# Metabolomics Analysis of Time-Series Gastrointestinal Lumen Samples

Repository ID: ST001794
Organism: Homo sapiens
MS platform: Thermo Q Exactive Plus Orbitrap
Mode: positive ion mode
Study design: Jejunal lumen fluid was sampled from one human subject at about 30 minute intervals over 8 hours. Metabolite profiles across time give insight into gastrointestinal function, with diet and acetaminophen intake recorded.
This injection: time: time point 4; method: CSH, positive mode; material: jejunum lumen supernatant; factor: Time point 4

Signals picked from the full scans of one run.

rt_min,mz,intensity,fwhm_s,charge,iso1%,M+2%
4.61,164.931,1.1e5,4,-,-,-
4.61,215.106,1.1e5,14,-,-,-
4.64,608.879,1.5e5,15,-,-,-
4.64,214.120,1.4e5,5,-,-,-
4.65,239.226,1.4e5,28,-,-,-
4.66,214.113,1.9e5,10,-,-,-
4.66,780.555,1.2e5,3,1,66,36
4.67,198.197,1.2e5,4,-,-,-
4.68,488.874,1.6e5,12,-,-,-
4.68,346.882,1.4e5,18,-,-,-
4.69,385.348,3.9e5,4,1,31,-
4.69,368.390,1.6e5,3,-,-,-
4.69,850.254,1.5e5,3,1,47,30
4.69,398.899,1.3e5,29,-,-,-
4.70,362.928,4.7e5,33,-,-,-
4.70,252.047,1.4e5,14,-,-,-
4.70,196.162,1.3e5,11,-,-,-
4.71,717.593,5.1e5,5,1,47,-
4.71,294.940,2.0e5,33,-,-,-
4.71,218.921,1.6e5,33,-,-,-
4.71,140.998,1.2e5,5,-,-,-
4.72,216.923,4.3e5,34,-,-,-
4.72,420.886,2.7e5,33,-,-,-
4.72,755.559,1.6e5,7,-,-,-
4.72,978.764,1.5e5,5,1,80,-
4.73,196.160,1.6e5,19,-,-,-
4.73,158.020,1.2e5,5,-,-,-
4.74,782.572,3.8e5,6,1,46,-
4.74,540.891,2.1e5,32,-,-,-
4.74,983.721,2.1e5,6,1,74,-
4.74,213.229,1.5e5,10,-,-,-
4.74,336.252,1.4e5,11,-,-,-
4.74,144.175,1.3e5,9,-,-,-
4.75,534.874,1.3e5,12,-,-,-
4.75,196.119,1.1e5,24,-,-,-
4.76,414.870,1.2e5,7,-,-,-
4.77,225.210,2.2e5,13,-,-,-
4.77,356.911,2.7e5,34,-,-,-
4.78,512.506,7.2e5,14,-,-,-
4.78,788.631,7.0e5,4,1,55,-
4.78,214.150,5.8e5,2,-,-,-
4.78,804.550,1.7e5,7,-,-,-
4.78,810.613,1.6e5,2,1,53,-
4.78,159.027,1.3e5,29,-,-,-
4.78,198.196,1.2e5,4,-,-,-
4.78,740.566,1.1e5,1,-,-,-
4.79,614.411,1.2e5,5,-,-,-
4.80,214.032,6.7e5,15,-,-,-
4.80,198.177,2.8e5,16,-,-,-
4.81,142.160,1.1e5,6,-,-,-
4.81,778.539,1.3e5,4,-,-,-
4.82,214.029,3.0e5,4,-,-,-
4.82,214.068,1.9e5,8,-,-,-
4.83,744.556,2.5e5,10,1,41,-
4.83,513.509,2.0e5,15,1,18,-
4.83,436.329,1.4e5,14,-,-,-
4.84,793.548,2.5e5,5,1,58,-
4.84,449.339,2.5e5,11,-,-,-
4.84,854.578,2.0e5,6,-,-,-
4.84,861.535,1.3e5,2,1,58,-
4.84,214.064,1.4e5,28,-,-,-
4.85,131.163,4.9e5,3,-,-,-
4.87,422.328,1.1e5,6,-,-,-
4.87,884.610,1.7e5,6,-,-,-
4.88,862.629,5.0e5,3,1,58,22
4.88,577.521,1.9e5,7,1,42,-
4.88,448.352,1.1e5,10,-,-,-
4.89,343.333,2.6e5,23,1,13,-
4.89,560.506,1.1e5,2,-,-,-
4.90,393.292,4.4e5,8,-,-,-
4.90,346.882,1.3e5,2,-,-,-
4.91,627.537,7.9e5,3,1,48,-
4.91,904.595,7.6e5,3,1,59,20
4.91,282.280,4.4e5,8,1,17,-
4.91,755.559,2.6e5,3,-,-,-
4.91,770.572,2.1e5,6,-,-,-
4.91,176.637,1.8e5,3,-,-,-
4.91,796.511,1.7e5,4,1,30,-
4.91,536.505,1.7e5,3,-,-,-
4.91,294.244,1.6e5,7,-,-,-
4.91,217.106,1.5e5,3,-,-,-
4.91,176.883,1.3e5,3,-,-,-
4.91,297.263,1.3e5,11,-,-,-
4.91,758.564,1.1e5,4,-,-,-
4.91,776.583,8.0e5,4,1,56,-
4.91,338.343,6.3e5,6,1,29,-
4.91,909.550,5.6e5,3,1,56,18
4.91,887.567,3.8e5,3,1,57,-
4.91,220.935,3.1e5,41,-,-,-
4.91,176.632,2.9e5,3,-,-,-
4.91,298.275,1.7e5,9,-,-,-
4.91,152.948,1.1e5,6,-,-,-
4.91,383.365,1.0e5,12,-,-,-
4.92,280.265,7.1e5,10,-,-,-
4.92,730.597,5.2e5,4,1,23,-
4.92,214.030,5.0e5,4,-,-,-
4.92,480.397,2.4e5,20,-,-,-
4.92,386.379,2.0e5,3,-,-,-
4.92,496.341,2.0e5,4,-,-,-
4.92,399.363,1.9e5,4,-,-,-
